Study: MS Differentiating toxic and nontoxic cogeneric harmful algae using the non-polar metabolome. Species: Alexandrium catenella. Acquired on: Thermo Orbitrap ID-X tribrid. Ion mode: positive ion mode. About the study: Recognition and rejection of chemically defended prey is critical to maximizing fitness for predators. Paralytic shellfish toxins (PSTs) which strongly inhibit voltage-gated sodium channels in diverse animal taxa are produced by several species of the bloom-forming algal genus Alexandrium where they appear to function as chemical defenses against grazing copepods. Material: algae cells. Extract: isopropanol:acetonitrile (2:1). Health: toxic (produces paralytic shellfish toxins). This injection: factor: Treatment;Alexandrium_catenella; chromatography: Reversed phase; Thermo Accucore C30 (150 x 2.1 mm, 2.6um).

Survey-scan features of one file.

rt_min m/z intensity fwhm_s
6.75 969.759 5.5e5 9
6.75 1022.754 5.2e5 3
6.76 887.616 3.8e6 2
6.76 910.693 3.0e6 2
6.76 876.672 1.2e6 4
6.76 948.786 6.4e5 6
6.76 899.717 5.7e5 3
6.76 1778.358 5.6e5 3
6.76 818.630 5.1e5 8
6.76 934.771 4.0e5 3
6.77 1120.801 9.9e5 4
6.77 1827.371 7.0e5 3
6.77 840.671 6.5e5 5
6.77 1030.807 5.7e5 3
6.77 898.750 3.9e5 2
6.78 966.754 3.7e6 3
6.78 906.740 2.4e6 4
6.78 714.603 1.8e6 4
6.78 1797.303 1.6e6 3
6.78 856.703 1.4e6 6
6.78 764.575 7.2e5 28
6.78 970.771 6.0e5 8
6.78 1004.791 5.3e5 5
6.78 872.734 4.8e5 6
6.78 938.722 4.6e5 3
6.78 804.672 4.4e5 7
6.78 880.703 3.9e5 10
6.79 1332.913 2.0e6 4
6.79 854.687 1.8e6 4
6.79 880.724 1.2e6 3
6.79 974.723 1.1e6 4
6.79 973.703 1.1e6 4
6.79 924.766 9.8e5 4
6.79 1824.323 9.0e5 3
6.79 834.713 8.6e5 2
6.79 945.758 6.3e5 4
6.79 979.700 5.6e5 6
6.79 1517.421 5.5e5 3
6.79 844.645 5.1e5 5
6.79 943.742 4.8e5 6
6.79 987.769 4.2e5 6
6.79 940.828 3.9e5 4
6.80 988.739 3.2e6 4
6.80 920.677 2.9e6 3
6.80 974.744 2.5e6 7
6.80 978.754 1.9e6 3
6.80 919.743 1.5e6 4
6.80 876.729 1.3e6 3
6.80 173.449 1.2e6 3
6.80 992.770 1.2e6 3
6.80 766.656 1.0e6 3
6.80 989.821 8.9e5 4
6.80 1216.932 5.3e5 3
6.80 884.734 5.1e5 4
6.80 846.293 4.7e5 2
6.80 924.631 4.5e5 3
6.80 921.182 3.8e5 4
6.81 924.729 1.3e6 7
6.81 173.448 1.3e6 4
6.81 508.545 1.2e6 3
6.81 647.459 9.4e5 3
6.81 917.579 9.1e5 4
6.81 857.706 8.3e5 7
6.81 907.722 8.1e5 7
6.81 740.640 6.4e5 4
6.81 848.697 5.8e5 4
6.81 1005.619 5.1e5 4
6.81 680.480 4.4e5 17
6.81 1232.964 2.9e6 3
6.81 914.745 1.8e6 3
6.81 1852.274 1.6e6 4
6.81 847.646 1.4e6 3
6.81 944.754 1.1e6 4
6.81 996.822 9.5e5 2
6.81 860.632 8.3e5 3
6.81 854.744 7.1e5 3
6.81 953.605 6.8e5 6
6.81 954.776 6.6e5 3
6.81 875.717 6.4e5 4
6.81 958.692 6.0e5 4
6.81 1015.836 5.9e5 4
6.81 899.717 5.9e5 2
6.81 830.687 5.4e5 9
6.81 917.726 5.1e5 2
6.81 1014.834 4.9e5 3
6.81 971.774 3.9e5 9
6.82 887.568 4.0e6 3
6.82 994.771 2.8e6 4
6.82 1020.789 1.8e6 7
6.82 958.749 1.8e6 6
6.82 371.316 1.7e6 44
6.82 976.760 1.6e6 4
6.82 1149.757 1.2e6 3
6.82 931.701 1.2e6 4
6.82 988.817 9.2e5 7
6.82 1079.868 8.0e5 3
6.82 906.719 7.7e5 12
6.82 874.713 6.8e5 9
6.82 894.740 5.7e5 2
6.82 885.718 5.4e5 3
6.82 1003.836 4.2e5 7
6.83 950.744 2.4e6 6
6.83 1064.849 1.6e6 3
6.83 1534.170 9.5e5 2
6.83 750.559 8.8e5 6
6.83 1009.768 6.6e5 3
6.83 1627.115 6.2e5 3
6.83 1105.884 5.7e5 2
6.84 1044.771 3.8e6 3
6.84 614.572 3.5e6 3
6.84 619.527 2.0e6 3
6.84 1216.065 1.9e6 2
6.84 764.640 7.2e5 3
6.84 579.535 7.0e5 3
6.84 1211.110 6.8e5 2
6.84 918.776 6.2e5 4
6.84 766.635 4.4e5 2
6.84 955.700 4.0e5 3
6.85 537.572 3.2e6 3
6.85 624.677 2.2e6 3
6.85 1007.289 2.0e6 3
6.85 1005.715 1.4e6 4
6.85 638.692 1.2e6 3
6.85 889.632 1.1e6 3
6.85 640.588 1.1e6 3
6.85 930.776 9.0e5 3
6.85 904.760 7.8e5 6
6.85 944.791 7.3e5 3
6.85 886.713 6.0e5 2
6.85 1218.366 4.9e5 2
6.85 891.690 4.9e5 8
6.85 794.666 4.2e5 4
6.86 1026.776 4.3e6 6
6.86 1176.901 3.1e6 3
6.86 954.754 2.3e6 3
6.86 968.770 1.3e6 3
6.86 796.703 1.3e6 3
6.86 860.698 1.2e6 4
6.86 870.661 1.0e6 6
6.86 912.708 8.9e5 3
6.86 911.753 8.7e5 3
6.86 834.682 8.1e5 3
6.86 896.677 6.7e5 4
6.86 956.761 6.3e5 2
6.86 1031.731 5.0e5 7
6.86 1075.742 4.5e5 2
6.86 1214.974 4.2e5 5
6.87 1122.785 3.8e6 3
6.87 964.730 1.4e6 4
6.87 828.672 9.5e5 4
6.87 1197.837 8.4e5 3
6.87 1196.834 7.1e5 4
6.87 838.713 6.4e5 4
6.87 960.766 6.3e5 6
6.88 859.657 1.9e6 3
6.88 946.692 1.1e6 3
6.88 990.754 1.0e6 4
6.88 1852.353 7.5e5 3
6.88 1178.865 6.7e5 3
6.89 1749.303 3.1e6 2
6.89 876.729 2.0e6 4
6.89 922.692 1.6e6 3
6.89 986.771 8.0e5 8
6.89 541.425 7.6e5 3
6.89 1148.823 5.9e5 4
6.89 816.672 5.3e5 6
6.89 869.705 4.4e5 3
6.89 881.684 4.3e5 3
6.90 995.774 2.0e6 4
6.90 889.711 2.0e6 3
6.90 888.708 1.9e6 3
6.90 850.713 1.6e6 3
6.90 820.646 1.5e6 4
6.90 842.686 1.3e6 3
6.90 1754.258 1.2e6 3
6.90 890.745 1.2e6 3
6.90 875.696 1.0e6 4
6.90 874.692 9.4e5 4
6.90 873.674 8.7e5 6
6.90 853.574 8.7e5 4
6.90 905.588 6.3e5 3
6.90 830.688 5.0e5 7
6.90 1026.812 4.0e5 8
6.90 1052.792 3.8e5 8
6.91 1652.211 3.1e6 3
6.91 826.714 3.1e6 4
6.91 928.739 1.7e6 3
6.91 770.630 9.7e5 3
6.91 1371.032 5.9e5 3
6.91 1705.161 4.5e5 3
6.92 984.765 3.8e6 6
6.92 1166.865 3.0e6 3
6.92 932.734 1.4e6 4
6.92 1172.906 1.2e6 3
6.92 1096.802 1.1e6 5
6.92 954.718 1.0e6 4
6.92 863.616 1.0e6 3
6.92 978.812 9.7e5 4
6.92 173.449 9.7e5 4
6.92 942.754 8.7e5 3
